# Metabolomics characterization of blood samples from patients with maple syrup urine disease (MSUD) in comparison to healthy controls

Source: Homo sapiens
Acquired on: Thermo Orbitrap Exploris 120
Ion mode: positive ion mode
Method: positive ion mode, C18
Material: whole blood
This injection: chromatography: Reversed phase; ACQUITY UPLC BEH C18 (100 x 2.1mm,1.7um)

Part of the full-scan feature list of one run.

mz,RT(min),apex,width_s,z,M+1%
79.0421,5.69,1.0e6,22,-,-
166.0642,5.69,9.5e5,12,-,-
771.9936,5.69,8.6e5,6,-,-
209.0516,5.69,8.5e5,16,-,-
160.5505,5.69,7.9e5,13,-,-
104.5595,5.69,5.0e6,48,-,-
74.0328,5.69,4.8e6,5,-,-
241.9990,5.69,4.7e6,58,-,-
191.0944,5.69,2.9e6,67,-,-
168.0503,5.69,2.8e6,60,-,-
84.0117,5.69,2.6e6,100,-,-
304.0780,5.69,1.6e6,28,-,-
303.1770,5.69,1.5e6,15,-,-
83.5396,5.69,1.4e6,18,-,-
284.0458,5.70,1.1e7,50,-,-
265.0150,5.70,7.0e6,50,1,27
112.0064,5.70,4.5e6,105,-,-
141.0507,5.70,4.2e6,74,-,-
286.0430,5.70,3.4e6,28,-,-
331.2160,5.70,3.1e6,3,1,24
130.1589,5.70,2.6e6,54,-,-
243.0001,5.70,1.5e6,28,-,-
243.9966,5.70,1.4e6,29,-,-
225.9862,5.70,9.1e5,35,-,-
94.5471,5.71,1.3e7,22,-,-
160.0816,5.71,4.8e6,63,-,-
144.0686,5.71,4.8e6,48,-,-
161.1018,5.71,2.6e6,54,-,-
99.0294,5.71,1.2e6,53,-,-
82.5513,5.71,1.1e6,10,-,-
204.1261,5.71,9.7e5,33,-,-
171.0431,5.71,9.2e5,26,-,-
203.1294,5.71,8.6e5,5,-,-
124.0411,5.72,6.3e6,35,-,-
192.0614,5.72,3.8e6,33,-,-
94.0489,5.72,1.2e6,9,-,-
88.0219,5.72,1.2e6,2,-,-
245.1354,5.72,1.2e6,25,-,-
293.0479,5.73,2.4e6,67,-,-
83.0361,5.73,1.6e6,29,-,-
